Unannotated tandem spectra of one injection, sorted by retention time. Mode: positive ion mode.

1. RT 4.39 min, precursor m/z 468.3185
strong (>30%): 110.0757 156.0811
medium (5-30%): 157.0842 180.1062 244.1675 422.3061 423.3035 466.2946
weak (<5%): 86.1027 95.0648 109.1060 111.0795 147.1190 157.1396 217.1369 245.1319 424.3190

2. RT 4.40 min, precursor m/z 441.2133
strong (>30%): 145.0327 177.0586
medium (5-30%): 117.0381 178.0619 265.1587
weak (<5%): 146.0355 149.0640

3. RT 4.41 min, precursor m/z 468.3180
strong (>30%): 110.0760 156.0810
medium (5-30%): 157.0838 180.1063 422.3025 466.2937
weak (<5%): 111.0788 147.1191 157.1379 217.1363 244.1699 245.1333 423.3072

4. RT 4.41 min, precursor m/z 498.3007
strong (>30%): 184.0774
medium (5-30%): 125.0045 126.0268 208.0674 227.1467 337.2550 371.1258 462.2689
weak (<5%): 86.1016 159.1197 185.0800 213.1678 319.2444 338.2591 478.2956

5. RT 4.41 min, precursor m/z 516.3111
strong (>30%): 126.0266 337.2553 462.2689
medium (5-30%): 120.0856 133.1063 136.0809 145.1059 147.1214 149.1358 159.1205 161.1367 173.1365 199.1505 208.0684 209.1387 211.1504 213.1676 225.1670 227.1464 229.1599 307.2452 309.2599 319.2436 335.2387 336.2437 338.2592 353.2506 354.2544 355.2663 371.2605 460.2548 463.2739 478.2644 480.2784 481.2841 496.2774

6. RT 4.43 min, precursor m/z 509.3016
strong (>30%): 126.0261 384.2771
medium (5-30%): 85.0335 121.1060 144.1065 162.1174 177.1667 180.1069 195.1770 259.1929 260.1971 297.2086 325.2040 330.1764 348.1854 383.2941 385.2800
weak (<5%): 95.0915 135.1199 187.1493 223.1704 240.1987 241.1856 255.1703 298.2138 303.1729 331.1796 335.2402 343.1699 343.2124 384.2191 385.1399 507.2793

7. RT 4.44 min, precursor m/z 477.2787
strong (>30%): 405.2479
medium (5-30%): 406.2518
weak (<5%): 126.0254 351.1876 407.2503

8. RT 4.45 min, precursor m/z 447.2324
strong (>30%): 375.2009
medium (5-30%): 70.0718 95.0899 105.0733 110.0757 116.0751 120.0839 121.0690 133.1057 136.0662 147.1231 159.0984 161.1379 165.0963 209.1457 296.1510 317.1984 324.1493 369.0659 376.2020 387.0835 445.2497
weak (<5%): 93.0752 125.0992 135.1202 137.0648 145.1085 149.1371 150.0650 263.1392 267.1727 271.2080 283.1703 293.2144 317.1567 377.2075

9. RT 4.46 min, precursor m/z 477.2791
strong (>30%): 405.2478
medium (5-30%): 406.2526
weak (<5%): 85.0335 126.0266 351.1871 369.1965 462.2733 475.2456

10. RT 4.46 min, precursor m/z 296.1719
strong (>30%): 110.0650 124.0800 125.0872 136.0802 164.0761 211.1255 285.1622
medium (5-30%): 81.0621 81.0745 83.0908 91.0586 95.0897 96.0840 107.0539 119.0881 131.0906 133.1051 143.0880 145.1055 157.0199 159.1203 161.0522 161.1369 166.0886 180.1068 181.9813 212.1285 223.1199 225.1421 232.1286 236.1435 239.1571 269.1337 270.1399 271.1484 283.1471

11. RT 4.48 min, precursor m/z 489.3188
strong (>30%): 86.1016 120.0852 233.1682 261.1626
medium (5-30%): 116.0748 229.1575 234.1712 262.1669 419.2282
weak (<5%): 121.0887 230.1620

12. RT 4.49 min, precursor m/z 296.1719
strong (>30%): 95.0906 105.0746 110.0650 119.0901 124.0810 136.0809 164.0767 211.1277 223.1243 285.1621
medium (5-30%): 79.0588 98.9803 107.0542 121.1048 125.0880 145.1042 157.1070 159.1203 160.0898 161.1354 162.0830 169.0941 175.0323 179.0668 182.1008 183.1224 191.1052 212.1345 225.1410 232.1272 253.2016 265.1328 269.1307 270.1393 283.1467 286.1668

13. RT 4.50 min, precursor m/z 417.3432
strong (>30%): 273.1694 294.1404 345.1919
medium (5-30%): 95.0915 106.0547 107.0897 120.0872 123.1207 135.1222 137.1014 145.1069 147.1211 151.0794 152.0819 157.1046 191.1116 257.1892 259.2068 274.1742 277.2198 295.1455 295.2328 307.1432 346.1948 379.2977 381.3146 382.2986 399.3200
weak (<5%): 88.0442 109.1050 126.0951 229.1620 314.2123 364.2897 397.3184 400.3240

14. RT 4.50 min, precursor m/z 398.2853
strong (>30%): 131.0750 331.2113
medium (5-30%): 95.0912 103.0808 107.0909 109.1080 110.0761 121.1038 161.1015 169.1056 173.1368 175.0796 180.1066 201.0947 309.0874 395.2493 396.2487
weak (<5%): 59.0573 85.0335 117.0744 120.0847 125.0994 130.0514 133.1049 145.1031 147.0854 147.1211 157.1037 161.1363 163.0798 189.1228 201.1319 273.1632 281.0894 344.2610 379.2486

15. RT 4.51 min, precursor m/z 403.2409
strong (>30%): 331.2118
medium (5-30%): 332.2149

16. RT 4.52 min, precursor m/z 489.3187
strong (>30%): 86.1021 116.0754 120.0854 233.1684 261.1633
medium (5-30%): 229.1584 234.1706 262.1659 419.2295
weak (<5%): 121.0876 180.1041 230.1620

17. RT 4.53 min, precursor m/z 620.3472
strong (>30%): 206.1207 207.1180 277.1946 373.1784 454.2718 466.2351 467.2429 472.2825 591.3185
medium (5-30%): 120.0855 136.0803 148.0083 213.0907 235.1115 250.1461 263.1428 278.1971 307.2063 334.1805 343.1666 360.1560 374.1813 395.2580 442.2722 455.2657 464.2205 465.2280 468.2511 469.2549 473.2841 484.2496 496.2459 502.2610 520.2727 589.3012 592.3246

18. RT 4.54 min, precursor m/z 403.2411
strong (>30%): 331.2121
medium (5-30%): 332.2157

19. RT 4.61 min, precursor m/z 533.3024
strong (>30%): 126.0256 147.1180 229.1603 247.1723 337.2546 408.2768 483.3602 501.3690 519.3809 531.3237
medium (5-30%): 84.0872 85.0332 95.0901 107.0900 119.0899 121.1065 129.1072 130.0901 131.0893 133.1049 137.0999 144.1072 145.1067 148.0088 149.0998 159.1242 180.1051 187.1515 203.0850 209.1342 211.1536 319.2433 407.2957 409.2784 484.3563 531.2925

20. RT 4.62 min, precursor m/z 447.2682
strong (>30%): 375.2376
medium (5-30%): 376.2405
weak (<5%): 110.0759 124.0810 253.1973 445.2598

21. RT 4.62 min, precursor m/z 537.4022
strong (>30%): 147.1175 337.2550 483.3600 484.3611 501.3696 519.3812
medium (5-30%): 84.0861 129.1069 130.0894 148.1207 159.1214 199.1503 209.1355 211.1495 227.1469 227.1820 229.1624 255.1790 319.2466 338.2584 355.2651 411.2546 485.3674 502.3737 520.3823 534.2963 535.2831 535.3168
weak (<5%): 126.0267 128.0746 148.0069 213.1652 225.1663 293.2221 295.2472 320.2456

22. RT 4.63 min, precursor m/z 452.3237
strong (>30%): 110.0758 133.1059 137.0638 145.1054 147.1212 156.0813 159.1231 161.1353 227.1835 253.1968 377.2409 397.3134 404.2903 406.3071 415.3257 449.2618 450.2966
medium (5-30%): 107.0907 121.1059 135.1212 157.1053 171.1193 173.1371 185.1341 199.1543 201.1680 213.1669 239.1837 251.1804 255.2127 271.2082 321.2592 351.1859 369.2012 379.2977 398.3130

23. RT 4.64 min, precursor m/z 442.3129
strong (>30%): 131.0739 375.2358
medium (5-30%): 103.0789 107.0899 109.0695 117.0947 120.0878 121.1049 123.1218 124.0801 133.1037 137.0634 140.1109 145.1046 147.0841 147.1205 157.1034 159.1218 177.0583 197.1343 199.1511 203.1473 209.1333 228.0516 242.0306 250.1462 253.1948 260.0414 267.1784 301.0737 323.0940 351.2389 353.2499 388.2555 439.1829 439.2349

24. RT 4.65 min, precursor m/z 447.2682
strong (>30%): 375.2380
medium (5-30%): 376.2417
weak (<5%): 124.0797 140.1099 377.2436 445.2600

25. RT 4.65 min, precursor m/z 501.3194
strong (>30%): 217.1732 245.1681 273.1625
medium (5-30%): 86.1015 98.1009 116.0749 132.0851 134.1007 218.1759 229.1576 246.1714 274.1659 337.2550 345.1472 462.2690
weak (<5%): 120.0856 126.0260 159.1219 185.1371 208.0677 211.1520 227.1445 338.2613 434.3280 463.2696

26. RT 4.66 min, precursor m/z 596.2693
strong (>30%): 337.2544 344.1750 462.2690 463.2724
medium (5-30%): 126.0259 199.1520 208.0662 209.1353 213.1683 227.1463 227.1820 301.1110 319.2440 320.2481 338.2570 343.1665 345.1794 464.2714 468.2472 469.2567 478.2646 480.2797 572.2551 593.3290 594.3306
weak (<5%): 159.1192 185.1362 211.1498 229.1611 241.1974 335.2383 346.1808 354.1741 460.2556 470.2647

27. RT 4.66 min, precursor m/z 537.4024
strong (>30%): 133.0916 147.1174 148.0074 337.2541 483.3599 484.2493 484.3647 501.3708 502.3792 519.3801 535.3133
medium (5-30%): 84.0858 89.0643 120.0857 129.1070 130.0877 135.1215 137.0643 145.1061 159.1208 161.1377 162.0582 177.1149 197.1378 199.1515 227.1479 319.2420 338.2576 411.2547 463.2830 485.2616 502.2590 520.2654 520.3834 534.2599 534.3060

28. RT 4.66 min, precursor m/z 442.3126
strong (>30%): 131.0747 319.1935 375.2372
medium (5-30%): 81.0757 93.0754 107.0897 121.1063 124.0794 125.0744 135.0850 137.0634 137.1001 140.1120 145.0326 145.1051 147.1214 149.1018 157.1078 159.1213 165.0945 167.0854 177.0579 185.1364 211.1505 228.0478 233.1323 242.0290 257.1158 260.0394 271.2070 283.1734 301.1798 309.0859 323.0917 375.1922 423.2912

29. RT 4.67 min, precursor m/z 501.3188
strong (>30%): 98.1011 217.1736 245.1676 273.1624
medium (5-30%): 86.1009 116.0745 126.0262 132.0845 133.1037 134.1000 145.1050 147.1197 159.1210 161.1373 171.1209 185.1360 187.1527 199.1514 201.1665 208.0665 209.1367 211.1503 213.1655 218.1763 225.1668 227.1445 229.1597 246.1701 274.1669 319.2444 320.2480 337.2551 338.2572 462.2694 463.2698 464.2789

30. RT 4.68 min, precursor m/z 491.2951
strong (>30%): 419.2638
medium (5-30%): 149.1000 209.1359 420.2667
weak (<5%): 126.0257 189.1322 333.2249 351.1840 369.1954

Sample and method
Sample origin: Mus musculus
Mass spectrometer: impact
Preparation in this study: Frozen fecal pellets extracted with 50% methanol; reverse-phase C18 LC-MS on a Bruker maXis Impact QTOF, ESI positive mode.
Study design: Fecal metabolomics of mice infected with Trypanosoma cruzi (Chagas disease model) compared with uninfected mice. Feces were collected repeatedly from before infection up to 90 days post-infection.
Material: feces
Method: LC-MS C18 positive ESI, maXis Impact
Treatment: uninfected control
Health: healthy
Extract: 50% methanol
Time: day 21 post-infection
Infection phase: post
Latitude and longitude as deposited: 32.84 N, 117.26 W
Tags: Chagas, fecal, Trypanosoma cruzi
